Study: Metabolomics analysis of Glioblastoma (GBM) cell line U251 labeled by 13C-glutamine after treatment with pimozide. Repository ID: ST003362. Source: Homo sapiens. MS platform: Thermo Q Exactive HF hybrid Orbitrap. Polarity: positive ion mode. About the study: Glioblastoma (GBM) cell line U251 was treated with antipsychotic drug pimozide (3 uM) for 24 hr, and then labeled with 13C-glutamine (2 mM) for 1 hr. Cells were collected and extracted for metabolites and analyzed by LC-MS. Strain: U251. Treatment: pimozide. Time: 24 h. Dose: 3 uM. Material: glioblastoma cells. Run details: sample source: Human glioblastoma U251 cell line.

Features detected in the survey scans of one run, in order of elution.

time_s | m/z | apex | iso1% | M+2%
411 | 598.967 | 2.6e5 | - | -
411 | 112.546 | 2.5e5 | - | -
411 | 270.001 | 4.0e5 | - | -
411 | 216.922 | 2.9e5 | - | -
411 | 191.125 | 2.1e5 | - | -
412 | 171.171 | 2.1e5 | - | -
412 | 218.138 | 6.5e5 | - | -
412 | 327.120 | 1.7e5 | - | -
412 | 228.099 | 8.2e5 | - | -
412 | 260.002 | 2.6e5 | - | -
412 | 147.162 | 1.7e5 | - | -
412 | 152.022 | 5.1e5 | - | -
412 | 361.125 | 2.7e5 | - | -
412 | 299.088 | 2.2e5 | - | -
412 | 274.017 | 1.7e5 | - | -
412 | 133.074 | 1.3e6 | - | -
412 | 172.030 | 6.3e5 | - | -
412 | 116.070 | 1.9e5 | - | -
412 | 112.112 | 5.4e5 | - | -
412 | 171.036 | 4.1e5 | - | -
412 | 287.089 | 3.9e5 | - | -
412 | 263.146 | 3.7e5 | - | -
412 | 408.033 | 2.1e5 | - | -
412 | 244.027 | 1.1e6 | - | -
412 | 258.043 | 7.3e5 | - | -
412 | 326.030 | 6.9e5 | - | -
412 | 312.015 | 5.5e5 | - | -
412 | 80.948 | 4.8e5 | - | -
412 | 340.045 | 2.6e5 | - | -
412 | 72.081 | 1.9e5 | - | -
412 | 194.012 | 1.6e5 | - | -
413 | 114.066 | 5.4e5 | - | -
413 | 307.110 | 3.0e5 | - | -
413 | 394.017 | 2.3e5 | - | -
413 | 130.159 | 1.9e5 | - | -
413 | 155.055 | 2.1e5 | - | -
413 | 476.020 | 2.0e5 | - | -
413 | 250.081 | 8.7e5 | - | -
413 | 147.168 | 8.3e5 | - | -
414 | 210.017 | 5.9e5 | - | -
414 | 185.960 | 4.9e5 | - | -
414 | 318.068 | 2.7e5 | - | -
414 | 332.084 | 1.8e5 | - | -
414 | 401.978 | 5.3e5 | - | -
414 | 455.950 | 3.3e5 | - | -
414 | 171.981 | 2.7e5 | - | -
414 | 483.981 | 2.5e5 | - | -
414 | 166.053 | 5.8e5 | - | -
414 | 551.969 | 2.5e5 | - | -
414 | 173.078 | 1.9e5 | - | -
414 | 305.960 | 9.1e5 | - | -
414 | 188.035 | 7.6e5 | - | -
414 | 387.963 | 5.5e5 | - | -
414 | 149.992 | 2.8e5 | - | -
414 | 251.988 | 1.3e6 | - | -
414 | 237.973 | 9.0e5 | - | -
414 | 366.011 | 4.3e5 | - | -
414 | 469.966 | 4.1e5 | - | -
414 | 516.002 | 2.6e5 | - | -
415 | 216.022 | 4.7e5 | - | -
415 | 202.006 | 3.1e5 | - | -
415 | 373.947 | 2.2e5 | - | -
415 | 351.998 | 4.0e5 | - | -
415 | 269.992 | 1.1e6 | - | -
415 | 298.024 | 6.7e5 | - | -
415 | 333.991 | 5.1e5 | - | -
415 | 329.993 | 4.8e5 | - | -
415 | 434.000 | 4.3e5 | - | -
415 | 448.015 | 2.8e5 | - | -
415 | 537.953 | 2.6e5 | - | -
415 | 343.045 | 2.3e5 | - | -
415 | 311.025 | 2.1e5 | - | -
415 | 397.024 | 1.8e5 | - | -
415 | 345.151 | 1.7e5 | - | -
415 | 121.069 | 3.5e5 | - | -
415 | 301.007 | 2.8e5 | - | -
415 | 180.003 | 1.2e6 | - | -
415 | 391.121 | 5.1e5 | - | -
415 | 373.056 | 3.0e5 | - | -
415 | 427.087 | 2.2e5 | - | -
415 | 422.135 | 2.1e5 | - | -
415 | 464.009 | 1.1e6 | - | -
415 | 102.055 | 9.1e5 | - | -
415 | 367.990 | 5.1e5 | - | -
415 | 305.069 | 4.8e5 | - | -
415 | 410.038 | 4.8e5 | - | -
415 | 489.118 | 3.5e5 | - | -
416 | 74.060 | 8.4e5 | - | -
416 | 517.981 | 4.6e5 | - | -
416 | 315.977 | 3.3e5 | - | -
416 | 449.994 | 7.7e5 | - | -
416 | 531.998 | 7.5e5 | - | -
416 | 142.047 | 3.5e5 | - | -
416 | 599.983 | 3.4e5 | - | -
416 | 560.027 | 3.1e5 | - | -
416 | 387.071 | 2.9e5 | - | -
416 | 67.189 | 2.6e5 | - | -
416 | 66.773 | 2.5e5 | - | -
416 | 492.041 | 2.1e5 | - | -
416 | 613.997 | 4.2e5 | - | -
416 | 681.983 | 2.9e5 | - | -
416 | 421.131 | 1.4e6 | - | -
416 | 512.085 | 1.1e6 | - | -
416 | 364.053 | 9.0e5 | - | -
416 | 478.025 | 7.6e5 | - | -
416 | 546.013 | 6.9e5 | - | -
416 | 302.073 | 6.5e5 | - | -
416 | 484.053 | 6.5e5 | - | -
416 | 431.084 | 5.0e5 | - | -
416 | 315.022 | 4.3e5 | - | -
416 | 570.935 | 3.1e5 | - | -
416 | 435.977 | 1.8e5 | - | -
416 | 444.097 | 1.2e6 | - | -
416 | 566.055 | 3.7e5 | - | -
416 | 64.855 | 3.6e5 | - | -
416 | 628.014 | 1.8e5 | - | -
416 | 698.309 | 1.6e5 | - | -
417 | 67.191 | 3.9e5 | - | -
417 | 580.071 | 3.9e5 | - | -
417 | 433.142 | 3.6e5 | - | -
417 | 62.857 | 2.4e5 | - | -
417 | 526.101 | 2.0e5 | - | -
417 | 62.329 | 1.9e5 | - | -
417 | 62.856 | 1.8e5 | - | -
417 | 378.068 | 5.7e5 | - | -
417 | 64.857 | 5.4e5 | - | -
417 | 580.903 | 4.2e5 | - | -
417 | 364.099 | 2.9e5 | - | -
417 | 460.948 | 2.7e5 | - | -
417 | 717.918 | 1.7e5 | - | -
417 | 263.073 | 1.7e5 | - | -
417 | 221.018 | 9.1e5 | - | -
417 | 445.932 | 2.7e5 | - | -
417 | 87.044 | 2.9e5 | - | -
417 | 662.904 | 5.1e5 | - | -
418 | 676.918 | 1.3e6 | - | -
418 | 840.921 | 4.6e5 | - | -
418 | 527.935 | 3.9e5 | - | -
418 | 649.935 | 3.6e5 | - | -
418 | 106.996 | 3.5e5 | - | -
418 | 730.890 | 3.1e5 | - | -
418 | 724.929 | 3.0e5 | - | -
418 | 705.950 | 2.5e5 | - | -
418 | 537.194 | 5.7e5 | - | -
418 | 642.926 | 4.0e5 | - | -
418 | 66.774 | 3.4e5 | - | -
418 | 663.950 | 3.2e5 | - | -
418 | 812.891 | 1.8e5 | - | -
418 | 765.926 | 1.7e5 | - | -
418 | 758.920 | 1.0e6 | - | -
418 | 582.993 | 8.7e5 | - | -
418 | 744.906 | 5.8e5 | - | -
418 | 786.951 | 5.5e5 | - | -
418 | 430.912 | 5.0e5 | - | -
418 | 664.996 | 3.0e5 | - | -
418 | 656.942 | 4.7e5 | - | -
418 | 732.982 | 2.8e5 | - | -
418 | 148.034 | 7.0e5 | - | -
418 | 309.957 | 6.1e5 | - | -
418 | 697.941 | 3.2e5 | - | -
418 | 826.908 | 4.5e5 | - | -
418 | 130.069 | 2.8e5 | - | -
418 | 272.955 | 1.7e5 | - | -
418 | 629.956 | 3.6e5 | - | -
418 | 683.925 | 3.5e5 | - | -
418 | 731.936 | 2.4e5 | - | -
419 | 323.972 | 1.3e6 | - | -
419 | 362.925 | 1.2e6 | - | -
419 | 173.029 | 1.2e6 | - | -
419 | 391.960 | 1.1e6 | 35 | -
419 | 512.916 | 1.0e6 | - | -
419 | 377.944 | 5.5e5 | - | -
419 | 228.955 | 5.1e5 | - | -
419 | 637.966 | 4.0e5 | - | -
419 | 242.971 | 1.0e6 | - | -
419 | 92.981 | 3.7e5 | - | -
419 | 581.949 | 3.1e5 | - | -
419 | 648.887 | 1.7e5 | - | -
419 | 227.954 | 1.3e6 | - | -
419 | 151.047 | 1.1e6 | - | -
419 | 474.963 | 3.2e5 | - | -
420 | 702.472 | 3.0e5 | - | -
420 | 675.485 | 2.9e5 | - | -
420 | 235.993 | 1.6e5 | - | -
420 | 153.991 | 7.8e5 | - | -
420 | 130.050 | 5.2e5 | - | -
420 | 668.482 | 3.0e5 | - | -
420 | 303.980 | 1.7e5 | - | -
420 | 173.071 | 1.4e6 | - | -
420 | 362.020 | 4.6e5 | - | -
420 | 110.027 | 4.4e5 | - | -
420 | 159.967 | 3.9e5 | - | -
420 | 273.043 | 3.7e5 | - | -
420 | 347.142 | 3.5e5 | - | -
420 | 429.052 | 3.4e5 | - | -
420 | 327.014 | 3.2e5 | - | -
420 | 415.037 | 2.9e5 | - | -
420 | 190.049 | 6.9e5 | - | -
420 | 341.030 | 3.6e5 | - | -
420 | 627.478 | 1.8e5 | - | -
